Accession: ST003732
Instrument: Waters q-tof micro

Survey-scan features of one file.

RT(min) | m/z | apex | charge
6.60 | 962.681 | 1.5e3 | 1
6.60 | 688.615 | 1.5e3 | -
6.60 | 673.576 | 3.2e3 | -
6.60 | 807.585 | 2.4e3 | 1
6.60 | 827.697 | 1.6e3 | 1
6.60 | 715.556 | 1.4e3 | -
6.60 | 826.720 | 1.4e3 | -
6.61 | 313.273 | 4.2e3 | -
6.61 | 787.659 | 2.5e3 | -
6.61 | 565.557 | 8.4e3 | 1
6.61 | 583.566 | 4.7e3 | 1
6.61 | 760.643 | 3.2e3 | 1
6.61 | 765.600 | 3.1e3 | -
6.61 | 782.589 | 2.0e3 | -
6.61 | 1188.102 | 1.7e3 | 1
6.61 | 792.619 | 1.5e3 | -
6.61 | 621.521 | 6.3e3 | 1
6.61 | 925.743 | 3.7e3 | -
6.61 | 781.570 | 3.2e3 | -
6.61 | 826.708 | 1.9e3 | 1
6.61 | 788.673 | 1.8e3 | -
6.62 | 880.666 | 1.4e3 | 1
6.62 | 656.629 | 1.4e3 | -
6.62 | 1026.788 | 3.2e3 | -
6.62 | 766.605 | 1.6e3 | -
6.62 | 818.664 | 1.6e3 | -
6.62 | 924.740 | 7.6e3 | -
6.62 | 648.556 | 1.6e3 | -
6.63 | 634.650 | 2.8e3 | -
6.63 | 1078.814 | 2.6e3 | 1
6.63 | 849.698 | 1.9e3 | 1
6.63 | 951.751 | 2.3e3 | 1
6.64 | 647.556 | 3.5e3 | 1
6.64 | 663.532 | 3.2e3 | 1
6.64 | 936.671 | 1.5e3 | 1
6.65 | 868.677 | 5.9e3 | 1
6.65 | 884.655 | 1.5e3 | 1
6.65 | 962.684 | 1.6e3 | -
6.65 | 936.661 | 1.6e3 | 1
6.65 | 875.721 | 2.8e3 | -
6.65 | 910.666 | 1.4e3 | 1
6.66 | 869.733 | 1.4e3 | 1
6.66 | 1052.804 | 9.0e3 | 1
6.66 | 950.758 | 5.0e3 | 1
6.66 | 832.696 | 2.7e3 | 1
6.67 | 338.340 | 2.6e3 | -
6.67 | 692.713 | 1.7e3 | 1
6.67 | 635.650 | 1.5e3 | -
6.68 | 338.343 | 3.0e3 | -
6.68 | 817.611 | 1.5e3 | -
6.68 | 998.754 | 1.4e3 | 1
6.68 | 741.600 | 3.7e3 | -
6.68 | 684.614 | 3.3e3 | -
6.68 | 737.646 | 3.3e3 | -
6.68 | 705.541 | 2.8e3 | -
6.68 | 689.567 | 2.1e3 | 1
6.68 | 979.793 | 1.4e3 | -
6.68 | 751.659 | 1.4e3 | -
6.69 | 757.574 | 5.9e3 | 1
6.69 | 715.583 | 4.8e3 | 1
6.69 | 710.628 | 6.6e3 | 1
6.69 | 731.558 | 6.5e3 | 1
6.70 | 1024.767 | 1.7e3 | -
6.70 | 684.626 | 2.5e3 | -
6.70 | 738.658 | 2.3e3 | -
6.70 | 685.616 | 1.5e3 | -
6.70 | 638.639 | 1.7e3 | 1
6.70 | 684.600 | 1.6e3 | -
6.71 | 856.678 | 4.2e3 | 1
6.71 | 818.695 | 2.5e3 | -
6.71 | 658.649 | 9.4e3 | 1
6.71 | 865.712 | 2.6e3 | -
6.71 | 660.634 | 2.6e3 | -
6.71 | 638.646 | 1.9e3 | -
6.71 | 760.583 | 1.7e3 | 1
6.71 | 676.659 | 5.2e3 | 1
6.71 | 734.711 | 3.4e3 | 1
6.72 | 714.616 | 6.4e3 | -
6.72 | 880.676 | 1.9e3 | -
6.72 | 878.818 | 2.6e3 | 1
6.72 | 1024.780 | 1.5e3 | -
6.73 | 783.588 | 3.2e3 | 1
6.73 | 1078.823 | 2.2e3 | 1
6.73 | 742.602 | 1.9e3 | -
6.75 | 762.659 | 3.4e3 | 1
6.75 | 384.362 | 1.7e3 | -
6.75 | 732.559 | 1.8e3 | -
6.75 | 832.672 | 3.8e3 | 1
6.75 | 738.653 | 1.6e3 | -
6.75 | 777.668 | 1.6e3 | -
6.76 | 852.644 | 3.6e3 | 1
6.76 | 1024.773 | 2.4e3 | 1
6.76 | 853.644 | 2.1e3 | -
6.76 | 1050.785 | 1.4e3 | 1
6.76 | 736.645 | 6.4e3 | -
6.76 | 550.590 | 2.7e3 | 1
6.76 | 764.647 | 2.1e3 | -
6.76 | 694.683 | 6.6e3 | 1
6.76 | 764.668 | 2.1e3 | 1
6.76 | 715.594 | 1.5e3 | -
